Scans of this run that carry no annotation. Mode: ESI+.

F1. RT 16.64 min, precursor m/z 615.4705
big peaks: 95.100,158.958,159.124,162.128,173.073,210.153,312.846,331.232,355.332,371.157,410.154,431.292,477.764,494.205,599.376,599.517,613.329,613.492.

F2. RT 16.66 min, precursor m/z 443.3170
big peaks: 100.033,232.078,256.924,271.147,291.250,306.887,336.315,345.210,424.376,440.288,441.303.

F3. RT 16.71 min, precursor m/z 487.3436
big peaks: 226.955,243.135,248.722,254.141,276.308,281.931,374.963,392.310,398.286,423.037,443.288,444.080,460.448,463.130,484.269,485.290.

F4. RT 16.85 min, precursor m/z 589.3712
big peaks: 145.101,148.972,173.076,184.881,309.206,311.248,429.926,439.416,502.354,503.590,530.371,554.377,556.684,585.410,587.536. mid-size peaks: 435.914,546.191,555.862.

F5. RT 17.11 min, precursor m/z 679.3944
big peaks: 199.180,200.956,207.143,219.166,226.954,337.115,377.217,392.168,407.944,507.156,566.911,572.846,608.960,637.836,662.480,677.109,677.424,677.508.

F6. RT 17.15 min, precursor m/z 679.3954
big peaks: 58.089,146.118,245.259,246.077,285.239,316.143,402.245,409.241,415.790,521.670,534.026,542.935,620.816,635.708,660.372,677.422. mid-size peaks: 400.020,401.222.

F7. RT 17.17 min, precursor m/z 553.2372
big peaks: 93.068,168.105,216.933,256.972,265.163,281.162,284.913,285.101,329.835,341.692,353.039,353.915,403.207,419.184,451.159,469.923,550.635,551.633.

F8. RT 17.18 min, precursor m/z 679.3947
big peaks: 88.084,146.119,152.115,205.197,208.127,335.171,336.938,379.254,401.219,402.280,406.932,409.240,422.374,515.306,541.341,547.168,584.356,677.439.

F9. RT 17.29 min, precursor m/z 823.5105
big peaks: 89.864,184.073,200.944,210.191,226.954,261.314,295.085,352.924,503.358,572.870,575.513,677.447,686.183,728.469,765.683,819.767,820.620,821.008.

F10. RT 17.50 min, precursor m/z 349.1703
big peaks: 162.106,225.058,304.270,306.667,317.709,321.128,347.267.

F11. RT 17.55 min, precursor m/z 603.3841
big peaks: 97.065,105.069,130.003,148.082,151.076,173.081,174.088,181.948,218.107,247.154,269.187,325.275,376.325,383.252,398.226,403.302,488.804,536.581.

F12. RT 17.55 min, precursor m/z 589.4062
big peaks: 158.968,173.076,184.886,212.883,222.156,252.874,311.186,337.101,344.290,361.420,420.845,459.308,475.183,476.803,555.331,575.501,586.510,587.542.

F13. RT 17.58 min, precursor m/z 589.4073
big peaks: 173.079,251.129,285.928,310.011,320.867,340.949,406.715,436.945,455.320,490.446,556.373,587.409,587.531. mid-size peaks: 351.257,412.257,547.847,572.498,587.458.

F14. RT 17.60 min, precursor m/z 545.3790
big peaks: 252.155,337.222,344.919,378.878,399.188,409.248,427.140,481.203,498.382,542.833,543.345.

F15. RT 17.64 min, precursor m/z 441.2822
big peaks: 97.099,137.934,175.135,205.194,210.119,211.075,237.841,315.150,337.975,352.180,352.943,371.169,385.235,438.268,438.432,439.233,439.340,439.437.

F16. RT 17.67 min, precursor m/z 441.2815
big peaks: 181.047,189.160,197.982,213.153,315.167,316.160,317.187,340.185,351.082,359.029,363.189,404.710,409.272,438.283,438.339,439.173,439.237,439.286.

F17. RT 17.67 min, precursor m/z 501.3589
big peaks: 114.845,163.024,175.148,183.935,184.881,214.113,226.949,239.156,273.756,309.377,335.856,355.260,367.427,405.227,420.330,441.284,498.324,499.374.

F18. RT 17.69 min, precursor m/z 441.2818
big peaks: 135.968,230.999,238.117,271.091,285.295,295.015,306.907,308.880,316.238,349.919,357.134,371.168,371.859,387.248,421.343,438.226,438.286,438.348.

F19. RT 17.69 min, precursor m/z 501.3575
big peaks: 139.051,226.951,247.248,277.095,304.745,441.293,499.269,499.354. mid-size peaks: 122.957,158.951,309.185,309.262,330.851,362.926,388.848,397.162,442.035,442.115.

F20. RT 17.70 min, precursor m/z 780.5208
big peaks: 123.118,133.989,146.982,151.147,219.216,226.965,265.957,342.357,399.209,441.316,505.243,506.886,575.497,575.841,576.516,597.485,598.482,726.813.

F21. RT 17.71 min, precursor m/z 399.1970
big peaks: 109.098,111.080,129.985,144.065,150.966,156.038,156.135,158.996,196.116,197.971,243.068,265.967,295.197,315.103,354.870,381.285,397.282,397.329.

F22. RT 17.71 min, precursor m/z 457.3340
big peaks: 111.038,243.097,278.246,282.027,318.994,330.873,344.715,378.908,392.263,408.306,412.124,449.385,455.276,455.320.

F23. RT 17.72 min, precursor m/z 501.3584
big peaks: 171.045,197.974,213.092,226.947,229.085,286.154,287.141,295.067,362.920,377.206,386.865,430.875,433.229,441.300,446.798,483.743,492.755,499.353.

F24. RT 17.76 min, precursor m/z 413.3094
big peaks: 78.086,123.116,150.126,254.886,268.821,279.748,296.689,301.011,325.163,328.271,329.827,343.131,346.917,368.122,371.329,372.158,410.218,411.251.

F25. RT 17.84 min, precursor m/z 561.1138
big peaks: 559.129,559.379. mid-size peaks: 150.053,155.060,184.900,275.118,319.774,330.881,363.285,427.326,440.685,445.222,461.264,550.932,557.421,558.150,558.522,559.284.

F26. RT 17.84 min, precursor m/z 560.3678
big peaks: 244.748,330.961,354.893,368.279,371.131,468.970,475.922,482.344,500.883,513.379,516.274,526.326,527.331,551.380,555.243,557.238,557.423,558.530.

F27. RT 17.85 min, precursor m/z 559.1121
big peaks: 182.109,222.129,223.052,226.954,259.172,269.295,294.936,371.092,374.115,403.362,419.221,479.410,491.152,499.609,545.283,553.302,556.336,557.303.

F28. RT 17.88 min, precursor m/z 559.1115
big peaks: 155.112,242.849,261.178,296.953,375.082,375.228,392.258,440.221,448.844,449.152,458.749,468.675,483.314,509.606,519.303,525.362,548.257,556.359.

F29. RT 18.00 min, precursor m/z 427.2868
big peaks: 169.124,185.071,226.956,249.155,251.236,265.955,291.896,310.955,317.277,339.191,348.663,357.150,365.923,374.351,407.294,415.290,425.215,425.308.

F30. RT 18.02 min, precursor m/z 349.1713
big peaks: 130.992,147.103,267.251,336.159,347.173,347.218,347.300.

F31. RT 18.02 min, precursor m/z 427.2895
big peaks: 87.922,96.095,154.964,157.187,165.046,185.068,226.955,259.140,281.790,323.193,325.232,344.157,377.248,379.207,381.310,407.751.

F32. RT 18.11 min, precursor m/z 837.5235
big peaks: 129.987,173.077,200.122,223.091,226.952,234.151,244.163,302.218,323.111,413.233,415.290,437.016,449.314,543.877,556.783,626.926,638.563,834.590.

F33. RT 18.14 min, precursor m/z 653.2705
big peaks: 561.248,621.271. mid-size peaks: 211.115,221.181,238.153,239.166,345.016,501.231,502.194,534.271,536.554,548.242,562.244,563.228,590.248,603.223,622.265,651.255.

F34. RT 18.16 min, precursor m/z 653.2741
big peaks: 561.243,621.271,622.274. mid-size peaks: 301.209,426.174,454.179,487.224,506.229,518.234,534.220,547.229,562.249,563.252,623.273,651.276,651.295,651.311,653.283.

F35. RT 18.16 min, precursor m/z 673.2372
big peaks: 186.128,201.128,239.083,316.274,474.113,478.265,523.180,541.180,584.225,599.228,629.584,642.238,643.254,644.254,645.257,671.421,671.467,671.503.

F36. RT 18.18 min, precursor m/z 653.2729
big peaks: 561.248,621.269,622.272. mid-size peaks: 253.050,354.187,473.218,475.204,488.229,519.221,533.249,559.230,560.224,562.248,587.231,623.280,650.409,651.279,651.437.

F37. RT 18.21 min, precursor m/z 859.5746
big peaks: 441.297,442.299. mid-size peaks: 265.958,301.212,315.159,443.295. small peaks: 87.049,171.006,254.087,334.206,347.816,387.476,400.298,425.279,442.350,444.315,611.502,788.517.

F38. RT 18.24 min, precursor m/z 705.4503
big peaks: 158.958,262.241,273.101,277.105,369.208,394.335,409.228,420.910,437.195,477.360,499.311,551.530,566.887,664.033,685.635,701.586,702.685,703.549.

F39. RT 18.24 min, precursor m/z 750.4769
big peaks: 142.949,184.075,208.129,244.166,264.930,281.179,299.167,331.254,335.163,362.928,505.875,516.183,536.779,545.330,591.614,605.530,615.485,746.554.

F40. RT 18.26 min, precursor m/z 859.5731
big peaks: 441.295,442.301. mid-size peaks: 173.160,265.976,315.157,322.953,380.868,409.232,427.259,439.286,442.220,443.306,444.306,482.326,631.508,791.507,855.814,856.980.

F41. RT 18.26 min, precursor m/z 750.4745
big peaks: 69.959,148.984,227.123,235.233,236.982,244.166,263.235,328.254,373.254,473.181,520.620,545.010,578.878,605.540,615.498,661.307,667.042,668.997.

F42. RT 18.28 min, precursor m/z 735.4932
big peaks: 153.119,184.074,236.986,239.249,254.147,270.994,279.164,293.712,318.139,398.958,444.333,543.297,567.291,665.461,671.472,689.315,732.572,733.552.

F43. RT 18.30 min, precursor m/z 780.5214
big peaks: 136.112,146.980,147.985,237.218,322.717,371.096,377.937,426.133,453.178,468.250,575.498,577.504,597.484,637.008,651.771,726.461,775.041,777.584.

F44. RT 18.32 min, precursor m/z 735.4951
big peaks: 226.942,243.920,247.824,285.817,308.908,351.153,441.312,468.215,566.963,598.270,605.982,647.640,731.990,732.505,732.573,732.852,733.267,733.567.

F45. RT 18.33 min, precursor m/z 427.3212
big peaks: 141.103,163.116,200.970,226.952,235.281,254.178,289.903,321.770,336.319,349.383,355.226,385.258,386.971,395.110,424.783,425.135,425.373.

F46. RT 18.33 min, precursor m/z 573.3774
big peaks: 121.040,175.098,204.903,254.985,300.808,300.970,328.290,361.235,415.213,438.194,465.153,486.979,505.047,507.416,511.288,513.320,570.347,570.495.

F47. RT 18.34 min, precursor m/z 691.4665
big peaks: 116.082,184.885,190.147,233.977,261.153,280.095,280.715,290.853,499.831,516.300,557.919,559.862,561.549,562.937,626.177,673.023,689.505,689.583.

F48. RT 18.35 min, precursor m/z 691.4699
big peaks: 70.019,141.160,159.139,163.113,209.116,226.952,272.167,351.242,367.142,380.697,407.189,450.288,480.413,551.514,661.445,679.307,688.311,689.541.

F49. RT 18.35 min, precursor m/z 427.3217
big peaks: 87.063,146.124,158.958,169.111,175.098,178.783,184.073,217.840,287.171,304.058,304.940,329.149,339.147,351.295,354.289,362.981,404.855,424.775.

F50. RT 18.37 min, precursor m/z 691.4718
big peaks: 69.965,181.954,184.976,245.982,257.145,262.254,339.158,361.239,387.723,464.339,474.915,566.632,582.581,588.558,673.013,687.536,689.465,689.520.

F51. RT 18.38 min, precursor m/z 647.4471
big peaks: 133.089,173.081,217.104,289.104,308.024,313.861,329.196,367.222,398.210,402.755,437.240,451.315,498.280,545.925,583.403,644.578,645.464,645.504.

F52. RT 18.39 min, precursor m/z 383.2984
big peaks: 148.994,187.017,187.052,220.982,226.098,252.879,268.261,285.175,300.138,312.167,321.321,327.227,335.298,337.181,359.184,366.242,369.315,381.236.

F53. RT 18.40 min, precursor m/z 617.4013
big peaks: 173.073,337.148,442.303,614.891,615.396,615.492. mid-size peaks: 263.241,275.917,305.246,339.282,347.173,441.295,477.351,540.224,563.206,601.551,614.275,614.478.

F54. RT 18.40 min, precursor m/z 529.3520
big peaks: 146.114,198.963,239.147,255.230,271.285,283.264,343.283,390.849,412.916,461.944,468.564,488.341,525.871,526.304,526.515,526.796,526.828,527.332.

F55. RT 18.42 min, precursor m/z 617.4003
big peaks: 162.083,263.241,613.875,614.374,615.490. mid-size peaks: 173.076,257.943,337.130,348.145,400.421,461.349,546.557,560.417,584.258,595.541,596.430,603.530,608.772.

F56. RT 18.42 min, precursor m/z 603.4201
big peaks: 600.504,601.460. mid-size peaks: 93.071,137.126,173.081,189.061,217.101,221.148,232.126,288.187,300.097,397.102,427.308,455.258,582.172,600.428,600.857,601.542.

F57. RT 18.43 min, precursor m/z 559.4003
big peaks: 557.433. mid-size peaks: 95.919,167.064,173.078,184.889,274.105,301.188,327.223,348.056,365.115,470.293,481.329,501.412,519.770,555.833,556.358,557.110,557.890.

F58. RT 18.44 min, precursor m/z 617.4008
big peaks: 405.307,615.253,615.411,615.490. mid-size peaks: 173.077,261.243,308.318,334.700,337.148,363.247,366.246,395.276,486.988,511.221,570.362,571.410,581.928,600.573.

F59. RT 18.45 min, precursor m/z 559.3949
big peaks: 557.435. mid-size peaks: 47.976,173.074,231.012,265.964,304.009,304.972,317.287,397.051,404.274,426.252,439.320,470.954,492.927,525.331,534.996,545.312,550.390.

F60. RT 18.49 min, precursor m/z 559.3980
big peaks: 303.972,304.972,375.237,409.244,417.304,439.262,478.361,493.113,525.865,547.885,556.684,557.342,557.437. mid-size peaks: 212.042,321.949,355.985,396.370,551.965.

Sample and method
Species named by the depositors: Microbial and fungal isolates from lichen
Acquired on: maXis
Material: agar culture extract
Project: Lichen isolates
Accession: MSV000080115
